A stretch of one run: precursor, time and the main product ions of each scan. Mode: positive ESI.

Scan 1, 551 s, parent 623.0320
125.9652 4
204.9541 4
274.9195 4
289.9311 7
291.9247 5
331.9425 13
333.9375 5
351.9547 7
353.9473 4
354.9314 4
373.9548 4
393.9638 28
395.9627 5
413.9709 15
415.9662 16
455.9838 21
457.9747 7
475.9898 24
477.9854 46
478.9786 5
540.0042 98
541.0057 10
558.0156 39
623.0317 100

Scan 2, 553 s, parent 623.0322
269.9221 4
287.9351 6
289.9294 7
290.9128 5
291.9258 4
292.9137 4
309.9390 5
311.9373 4
331.9414 11
333.9416 5
351.9514 9
352.9360 5
353.9481 5
373.9582 6
391.9694 5
393.9627 29
413.9716 13
415.9679 15
455.9841 23
457.9828 6
475.9877 18
477.9844 41
540.0030 96
541.0064 10
558.0153 37
559.0168 4
623.0313 100

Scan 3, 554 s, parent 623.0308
200.9302 9
226.9342 6
269.9230 4
287.9323 6
289.9283 8
291.9246 6
329.9491 5
331.9435 13
351.9496 10
352.9368 4
373.9560 4
393.9626 26
395.9616 6
413.9687 17
415.9676 12
455.9827 20
457.9808 7
475.9877 26
477.9853 41
478.9825 4
540.0026 100
541.0082 9
558.0145 36
623.0302 93

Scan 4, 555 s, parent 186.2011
74.0620 14
142.1348 7
144.0533 5
156.1536 8
186.2014 100

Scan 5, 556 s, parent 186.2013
74.0631 14
116.9419 4
142.1310 3
162.9675 6
186.2005 100

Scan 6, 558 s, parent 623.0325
248.9668 4
269.9238 5
289.9321 7
290.9144 4
291.9283 4
329.9477 4
331.9433 12
351.9524 9
353.9466 5
373.9558 4
393.9624 22
413.9688 15
415.9676 14
455.9811 19
457.9792 8
475.9879 27
477.9856 39
478.9828 5
540.0038 100
541.0027 11
558.0142 37
623.0310 88

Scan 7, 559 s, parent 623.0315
125.9646 3
269.9224 4
274.9200 4
287.9371 6
289.9315 11
290.9164 4
291.9251 4
309.9392 4
311.9383 4
329.9463 5
331.9441 14
333.9404 5
351.9500 10
352.9398 3
353.9533 4
373.9554 4
393.9633 24
395.9599 5
413.9702 18
415.9670 17
455.9829 24
457.9805 7
475.9899 26
477.9858 43
478.9887 6
493.9991 4
540.0042 100
541.0064 9
558.0146 32
559.0152 4
623.0316 82

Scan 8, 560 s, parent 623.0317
125.9658 4
245.9212 3
269.9229 5
287.9362 5
289.9313 8
290.9150 5
291.9260 4
311.9346 4
329.9468 5
331.9427 15
333.9409 5
351.9501 11
353.9462 6
373.9557 5
391.9707 5
393.9634 25
395.9587 4
411.9726 4
413.9717 16
415.9661 16
455.9827 22
457.9795 5
475.9901 25
477.9849 44
478.9847 3
540.0042 100
541.0051 11
558.0146 31
559.0198 4
623.0318 90

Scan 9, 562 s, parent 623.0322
125.9654 5
245.9207 3
247.9172 3
269.9230 6
274.9177 4
287.9334 4
289.9306 9
290.9146 6
291.9260 4
309.9384 3
311.9363 4
329.9480 5
331.9430 16
333.9424 4
349.9545 4
351.9514 12
353.9458 6
373.9568 6
391.9698 4
393.9625 24
395.9593 6
411.9739 3
413.9707 17
415.9654 16
416.9544 3
455.9826 21
457.9781 7
475.9894 22
477.9853 37
478.9816 4
540.0036 100
541.0049 10
558.0136 32
559.0143 4
623.0314 81

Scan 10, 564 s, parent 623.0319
125.9645 5
204.9552 4
269.9228 7
287.9344 6
289.9290 7
290.9146 4
291.9250 6
309.9406 4
329.9474 4
331.9439 15
333.9394 4
349.9551 4
351.9518 10
352.9359 3
353.9461 5
373.9547 5
393.9635 27
395.9591 5
413.9707 17
415.9661 17
416.9549 4
455.9809 17
457.9785 7
475.9904 22
477.9866 46
478.9855 5
540.0034 100
541.0062 9
558.0139 32
623.0315 89

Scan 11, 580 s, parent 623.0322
269.9225 4
287.9351 4
289.9300 8
290.9152 5
291.9250 4
311.9361 4
329.9468 4
331.9434 12
333.9395 4
351.9505 8
352.9355 4
353.9460 4
373.9568 4
393.9629 23
395.9587 5
413.9701 14
415.9656 14
455.9829 21
457.9796 7
475.9892 24
477.9853 39
478.9836 4
540.0040 100
541.0058 10
558.0157 35
559.0181 4
623.0317 95

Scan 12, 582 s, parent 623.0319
125.9643 4
269.9232 6
274.9197 4
287.9341 5
289.9306 8
290.9155 4
291.9257 5
309.9406 4
311.9373 4
329.9485 4
331.9439 14
333.9393 5
351.9510 8
353.9466 4
373.9545 4
391.9686 4
393.9631 26
395.9604 4
413.9701 15
415.9660 13
455.9826 21
457.9786 7
475.9896 22
477.9846 38
478.9842 3
540.0037 100
541.0056 10
558.0142 30
623.0317 95

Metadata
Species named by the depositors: Skin microbe isolates
Instrument: impact HD
Preparation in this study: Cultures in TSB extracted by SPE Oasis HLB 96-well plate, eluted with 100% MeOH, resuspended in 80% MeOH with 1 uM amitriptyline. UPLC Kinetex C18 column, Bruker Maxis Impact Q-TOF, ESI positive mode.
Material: culture extract of skin isolate
Medium: TSB
Setting: human skin isolate
Extract: SPE HLB, 100% MeOH elution
Title: Human Skin Microbiome Isolates
Keywords: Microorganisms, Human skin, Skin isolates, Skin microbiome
